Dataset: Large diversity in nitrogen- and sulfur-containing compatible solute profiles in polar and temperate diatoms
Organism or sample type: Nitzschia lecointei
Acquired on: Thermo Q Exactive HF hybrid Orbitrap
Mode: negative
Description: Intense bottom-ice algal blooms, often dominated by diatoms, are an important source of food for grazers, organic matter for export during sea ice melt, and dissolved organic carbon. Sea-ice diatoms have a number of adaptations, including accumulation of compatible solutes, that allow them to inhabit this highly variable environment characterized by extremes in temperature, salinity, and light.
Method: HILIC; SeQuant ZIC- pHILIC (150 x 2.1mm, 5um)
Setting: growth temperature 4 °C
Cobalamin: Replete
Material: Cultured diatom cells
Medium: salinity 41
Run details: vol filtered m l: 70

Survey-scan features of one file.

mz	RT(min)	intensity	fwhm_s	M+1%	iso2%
157.012	10.54	1.3e5	9	-	-
143.034	10.54	1.2e5	24	-	-
197.030	10.56	3.4e5	12	-	-
188.067	10.56	2.1e5	12	-	-
197.043	10.57	4.6e5	12	-	-
198.078	10.60	2.3e5	10	-	-
410.204	10.60	1.8e5	7	-	-
60.974	10.60	1.8e5	15	-	-
173.083	10.60	1.8e5	8	-	-
373.112	10.60	1.6e5	6	-	-
133.040	10.60	1.5e5	9	-	-
408.163	10.60	1.3e5	6	-	-
317.167	10.60	1.2e5	5	-	-
207.051	10.62	3.8e5	11	-	-
115.039	10.62	1.7e5	47	-	-
409.160	10.62	1.5e5	5	-	-
131.070	10.62	1.4e5	15	-	-
278.125	10.62	8.4e4	8	-	-
93.045	10.63	2.2e5	15	-	-
316.163	10.65	7.0e5	12	-	-
214.080	10.65	2.3e5	8	-	-
101.060	10.65	1.5e5	74	-	-
179.056	10.65	1.1e5	6	-	-
237.023	10.65	6.2e4	9	-	-
267.073	10.66	5.5e5	10	-	-
163.024	10.66	1.5e5	9	-	-
93.033	10.67	2.3e5	29	-	-
96.984	10.67	2.1e5	15	-	-
173.046	10.67	1.9e5	6	-	-
90.009	10.67	1.8e5	10	-	-
174.954	10.67	1.7e5	18	-	-
134.960	10.67	1.6e5	15	-	-
190.073	10.67	1.4e5	8	-	-
183.067	10.67	1.2e5	10	-	-
156.943	10.67	1.2e5	12	-	-
77.968	10.69	1.6e5	30	-	-
155.946	10.69	1.5e5	14	-	-
87.044	10.69	1.0e5	11	-	-
181.014	10.70	3.3e5	10	-	-
173.957	10.70	3.0e5	15	-	-
89.023	10.70	1.8e5	61	-	-
116.927	10.72	4.3e5	23	-	-
61.004	10.73	3.2e5	26	-	-
96.008	10.73	1.8e5	28	-	-
87.019	10.73	1.3e5	11	-	-
304.145	10.75	7.4e5	12	-	-
96.976	10.75	6.2e5	29	-	-
161.045	10.75	4.8e5	20	-	-
339.905	10.75	1.3e5	21	-	-
206.163	10.75	7.8e4	11	-	-
215.033	10.76	3.4e5	18	-	-
194.906	10.76	2.5e5	18	-	-
232.925	10.76	1.9e5	14	-	-
210.931	10.76	1.9e5	15	-	-
153.027	10.76	1.8e5	9	-	-
78.966	10.76	1.7e5	31	-	-
317.055	10.76	1.5e5	7	-	-
217.030	10.76	1.2e5	12	-	-
305.012	10.78	4.8e5	11	-	-
61.027	10.78	2.7e5	8	-	-
82.029	10.79	7.6e5	4	-	-
134.035	10.79	7.5e5	4	-	-
66.009	10.79	7.4e5	9	-	-
122.035	10.79	7.4e5	4	-	-
157.051	10.79	7.3e5	4	-	-
82.040	10.79	7.0e5	4	-	-
118.040	10.79	6.6e5	4	-	-
171.067	10.79	6.4e5	4	-	-
163.062	10.79	6.3e5	4	-	-
159.067	10.79	6.2e5	4	-	-
81.045	10.79	5.7e5	6	-	-
65.997	10.79	5.3e5	5	-	-
123.055	10.79	4.9e5	4	-	-
107.024	10.79	4.6e5	10	-	-
150.066	10.79	4.4e5	4	-	-
95.024	10.79	4.4e5	4	-	-
138.066	10.79	4.4e5	4	-	-
147.067	10.79	4.3e5	4	-	-
124.051	10.79	4.3e5	4	-	-
111.055	10.79	4.2e5	7	-	-
114.019	10.79	4.0e5	17	-	-
173.083	10.79	4.0e5	5	-	-
108.019	10.79	3.9e5	11	-	-
186.078	10.79	3.8e5	8	-	-
162.067	10.79	3.7e5	10	-	-
86.024	10.79	3.5e5	9	-	-
177.078	10.79	3.4e5	13	-	-
144.056	10.79	3.2e5	7	-	-
149.046	10.79	3.2e5	12	-	-
99.019	10.79	3.0e5	4	-	-
110.035	10.79	2.9e5	6	-	-
285.082	10.79	2.8e5	8	-	-
146.072	10.79	2.8e5	11	-	-
125.035	10.79	2.6e5	20	-	-
189.078	10.79	2.5e5	11	-	-
111.019	10.79	2.2e5	12	-	-
137.035	10.79	2.1e5	15	-	-
96.056	10.79	2.1e5	13	-	-
134.071	10.79	1.8e5	19	-	-
311.110	10.79	1.8e5	8	-	-
146.035	10.79	1.7e5	13	-	-
135.055	10.79	1.6e5	11	-	-
112.039	10.79	1.5e5	18	-	-
171.026	10.79	1.3e5	7	-	-
305.149	10.79	1.2e5	9	-	-
163.024	10.79	1.0e5	11	-	-
171.012	10.81	1.6e5	46	-	-
260.024	10.81	1.2e5	5	-	-
208.934	10.82	3.7e5	14	-	-
235.954	10.82	1.3e5	14	-	-
91.021	10.82	1.1e5	11	-	-
143.034	10.82	9.3e4	8	-	-
113.023	10.85	1.4e5	39	-	-
244.167	10.85	1.3e5	9	-	-
88.039	10.87	6.8e5	15	-	-
115.075	10.87	1.7e5	21	-	-
164.035	10.90	1.6e5	81	-	-
60.974	10.90	1.3e5	6	-	-
125.899	10.90	1.2e5	9	-	-
325.126	10.91	2.7e5	10	-	-
319.027	10.93	5.6e5	14	-	-
91.058	10.93	3.6e5	16	-	-
61.036	10.93	2.7e5	17	-	-
61.027	10.93	2.7e5	12	-	-
87.044	10.93	9.7e4	6	-	-
299.098	10.95	2.7e5	11	-	-
168.015	10.95	2.1e5	16	-	-
227.455	10.95	2.0e5	33	-	-
101.071	10.95	1.3e5	9	-	-
144.066	10.96	2.4e5	10	-	-
185.041	10.96	2.0e5	17	-	-
61.009	10.96	1.8e5	21	-	-
170.045	10.96	1.4e5	10	-	-
201.019	10.96	1.3e5	16	-	-
87.019	10.96	1.0e5	20	-	-
60.947	10.98	3.3e5	10	-	-
215.067	10.98	2.8e5	11	-	-
177.078	10.98	1.2e5	7	-	-
146.058	10.99	1.7e5	14	-	-
130.050	10.99	1.4e5	11	-	-
448.232	10.99	1.3e5	16	-	-
116.927	11.00	4.3e5	26	-	-
313.113	11.02	4.9e5	10	-	-
210.008	11.02	2.6e5	17	-	-
167.043	11.03	5.5e5	18	-	-
273.177	11.03	4.2e5	13	-	-
61.017	11.03	3.6e5	11	-	-
118.050	11.03	2.2e5	14	-	-
116.934	11.03	1.4e5	14	-	-
189.077	11.03	9.1e4	4	-	-
65.013	11.05	4.8e5	6	-	-
157.123	11.05	2.1e5	17	-	-
61.010	11.05	1.9e5	8	-	-
147.066	11.05	1.1e5	8	-	-
173.083	11.05	9.4e4	9	-	-
80.916	11.06	7.2e5	4	-	-
78.918	11.06	5.6e5	5	-	-
208.934	11.06	3.8e5	3	-	-
99.019	11.06	1.7e5	6	-	-
84.008	11.06	1.1e5	16	-	-
125.035	11.06	9.3e4	6	-	-
230.039	11.08	1.3e5	17	-	-
225.034	11.08	8.3e4	14	-	-
88.003	11.10	1.2e5	14	-	-
283.265	11.11	3.8e5	65	-	-
235.954	11.11	1.2e5	13	-	-
206.163	11.13	9.7e4	14	-	-
173.957	11.14	1.1e5	11	-	-
112.998	11.17	1.9e5	98	-	-
146.024	11.17	1.1e5	10	-	-
60.869	11.19	5.1e5	5	-	-
61.005	11.19	3.9e5	8	-	-
91.021	11.19	8.9e4	19	-	-
164.071	11.20	5.7e5	11	-	-
214.080	11.22	2.9e5	25	-	-
283.637	11.22	8.8e4	21	-	-
157.051	11.23	7.6e5	5	-	-
104.034	11.23	6.9e5	9	-	-
122.035	11.23	4.3e5	7	-	-
147.067	11.23	4.1e5	4	-	-
177.078	11.23	2.7e5	10	-	-
339.904	11.23	1.4e5	15	-	-
72.008	11.23	1.2e5	5	-	-
227.458	11.25	2.2e5	30	-	-
148.051	11.26	6.2e5	7	-	-
133.051	11.26	5.9e5	7	-	-
175.062	11.26	4.2e5	6	-	-
186.078	11.26	3.7e5	8	-	-
61.027	11.26	3.1e5	26	-	-
124.051	11.26	2.6e5	9	-	-
118.040	11.28	6.6e5	5	-	-
346.056	11.28	6.2e5	18	-	-
92.024	11.28	5.4e5	7	-	-
163.062	11.28	5.2e5	6	-	-
134.035	11.28	5.1e5	7	-	-
96.056	11.28	1.9e5	7	-	-
255.233	11.29	3.9e5	132	-	-
359.184	11.29	1.7e5	16	-	-
64.000	11.29	1.4e5	13	-	-
100.039	11.31	1.3e5	8	-	-
